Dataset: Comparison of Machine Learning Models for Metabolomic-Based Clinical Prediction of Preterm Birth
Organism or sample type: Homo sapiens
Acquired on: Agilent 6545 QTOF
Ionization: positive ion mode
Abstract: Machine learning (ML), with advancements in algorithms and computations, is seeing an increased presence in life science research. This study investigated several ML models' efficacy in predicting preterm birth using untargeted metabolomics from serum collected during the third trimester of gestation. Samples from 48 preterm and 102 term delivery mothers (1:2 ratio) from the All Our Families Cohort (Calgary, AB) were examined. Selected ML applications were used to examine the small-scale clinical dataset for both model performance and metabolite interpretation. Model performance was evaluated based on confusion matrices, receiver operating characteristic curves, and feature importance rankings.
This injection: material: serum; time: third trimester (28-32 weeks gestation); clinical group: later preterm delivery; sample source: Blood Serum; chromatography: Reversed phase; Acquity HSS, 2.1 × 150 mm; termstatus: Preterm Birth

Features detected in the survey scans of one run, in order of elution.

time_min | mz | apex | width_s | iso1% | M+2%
9.99 | 269.137 | 6.8e2 | 5 | - | -
9.99 | 99.969 | 3.9e2 | 19 | - | -
9.99 | 293.173 | 3.7e2 | 3 | - | -
9.99 | 138.980 | 3.9e2 | 23 | - | -
10.00 | 142.976 | 1.3e3 | 20 | - | -
10.00 | 487.832 | 9.3e2 | 11 | 51 | -
10.00 | 351.213 | 5.9e2 | 6 | - | -
10.00 | 92.006 | 4.6e2 | 103 | - | -
10.00 | 207.117 | 4.3e2 | 3 | - | -
10.01 | 629.396 | 1.0e3 | 13 | 71 | -
10.01 | 369.202 | 4.8e2 | 3 | - | -
10.02 | 160.955 | 3.9e2 | 6 | - | -
10.03 | 539.317 | 1.6e3 | 5 | 29 | -
10.03 | 246.623 | 1.1e3 | 5 | 27 | -
10.03 | 400.721 | 7.7e2 | 3 | 54 | -
10.03 | 479.318 | 4.6e2 | 13 | 77 | -
10.03 | 495.291 | 3.8e2 | 2 | - | -
10.03 | 498.255 | 3.6e2 | 3 | - | -
10.03 | 607.885 | 7.5e2 | 13 | - | -
10.03 | 223.987 | 3.6e2 | 13 | - | -
10.03 | 64.016 | 3.6e2 | 4 | - | -
10.04 | 674.502 | 4.1e2 | 9 | - | -
10.05 | 490.812 | 1.8e3 | 13 | - | -
10.05 | 327.192 | 1.4e3 | 5 | - | -
10.05 | 261.182 | 6.0e2 | 10 | - | -
10.05 | 504.306 | 3.9e2 | 2 | - | -
10.06 | 505.309 | 3.6e2 | 7 | - | -
10.06 | 465.819 | 1.0e3 | 12 | - | -
10.06 | 255.193 | 5.0e2 | 3 | - | -
10.07 | 429.142 | 6.5e2 | 5 | - | -
10.08 | 607.383 | 1.5e3 | 11 | 21 | -
10.08 | 202.590 | 6.3e2 | 3 | - | -
10.08 | 279.194 | 4.7e2 | 4 | - | -
10.08 | 269.208 | 5.8e2 | 14 | - | -
10.08 | 466.320 | 4.9e2 | 11 | - | -
10.08 | 96.960 | 3.7e2 | 11 | - | -
10.09 | 457.306 | 4.7e2 | 11 | - | -
10.09 | 339.191 | 3.8e2 | 8 | - | -
10.09 | 680.462 | 9.3e2 | 10 | - | -
10.09 | 105.953 | 3.6e2 | 7 | - | -
10.11 | 467.260 | 1.3e3 | 6 | 25 | -
10.11 | 604.905 | 4.0e2 | 11 | - | -
10.12 | 297.146 | 1.6e3 | 6 | - | -
10.12 | 586.307 | 1.1e3 | 5 | 26 | -
10.12 | 515.813 | 9.5e2 | 4 | 36 | -
10.12 | 586.373 | 3.9e2 | 10 | - | -
10.13 | 603.297 | 1.3e3 | 4 | 25 | -
10.13 | 580.291 | 9.6e2 | 6 | - | -
10.13 | 597.280 | 7.0e2 | 6 | - | -
10.13 | 296.145 | 5.4e2 | 4 | - | -
10.13 | 595.254 | 4.7e2 | 3 | - | -
10.13 | 280.171 | 3.9e2 | 2 | - | -
10.13 | 298.144 | 7.3e2 | 6 | - | -
10.13 | 618.245 | 3.9e2 | 4 | - | -
10.13 | 313.669 | 3.8e2 | 5 | - | -
10.14 | 104.107 | 2.3e3 | 5 | - | -
10.14 | 515.312 | 1.7e3 | 4 | - | -
10.14 | 585.370 | 1.5e3 | 14 | 66 | -
10.14 | 445.312 | 7.0e2 | 7 | - | -
10.14 | 582.892 | 6.2e2 | 12 | - | -
10.14 | 540.315 | 4.3e2 | 5 | - | -
10.14 | 309.182 | 4.0e2 | 4 | - | -
10.14 | 297.647 | 5.9e2 | 7 | - | -
10.14 | 276.632 | 5.6e2 | 4 | - | -
10.14 | 913.604 | 3.7e2 | 10 | - | -
10.14 | 269.643 | 3.7e2 | 4 | - | -
10.15 | 98.984 | 8.6e2 | 4 | - | -
10.15 | 312.229 | 6.7e2 | 4 | - | -
10.15 | 295.642 | 5.8e2 | 6 | - | -
10.15 | 524.299 | 4.7e2 | 4 | - | -
10.15 | 329.171 | 3.7e2 | 4 | - | -
10.15 | 480.307 | 3.5e2 | 2 | - | -
10.15 | 267.171 | 1.9e3 | 4 | - | -
10.15 | 581.293 | 3.5e2 | 3 | - | -
10.16 | 292.654 | 1.2e3 | 6 | 38 | -
10.16 | 329.207 | 5.6e2 | 10 | - | -
10.17 | 250.178 | 3.9e2 | 15 | - | -
10.18 | 869.578 | 6.3e2 | 11 | 43 | -
10.18 | 212.053 | 4.2e2 | 3 | - | -
10.19 | 443.805 | 8.8e2 | 11 | - | -
10.19 | 663.426 | 4.1e2 | 6 | - | -
10.21 | 435.293 | 4.0e2 | 10 | - | -
10.21 | 139.987 | 3.9e2 | 6 | - | -
10.22 | 371.094 | 5.5e2 | 3 | - | -
10.22 | 369.098 | 8.2e2 | 4 | - | -
10.23 | 563.357 | 2.2e3 | 12 | - | -
10.23 | 319.223 | 1.5e3 | 7 | 22 | -
10.23 | 636.435 | 6.9e2 | 10 | - | -
10.24 | 447.287 | 5.6e2 | 12 | - | -
10.24 | 444.307 | 4.6e2 | 10 | - | -
10.24 | 475.959 | 4.1e2 | 8 | - | -
10.24 | 561.381 | 3.9e2 | 11 | - | -
10.24 | 522.354 | 2.3e3 | 5 | 28 | -
10.24 | 544.336 | 7.6e2 | 5 | - | -
10.24 | 280.654 | 6.1e2 | 7 | 38 | -
10.25 | 563.859 | 1.2e3 | 13 | 45 | -
10.25 | 96.960 | 4.2e2 | 6 | - | -
10.26 | 560.879 | 6.2e2 | 12 | - | -
10.26 | 269.208 | 4.2e2 | 8 | - | -
10.26 | 345.166 | 1.0e3 | 4 | - | -
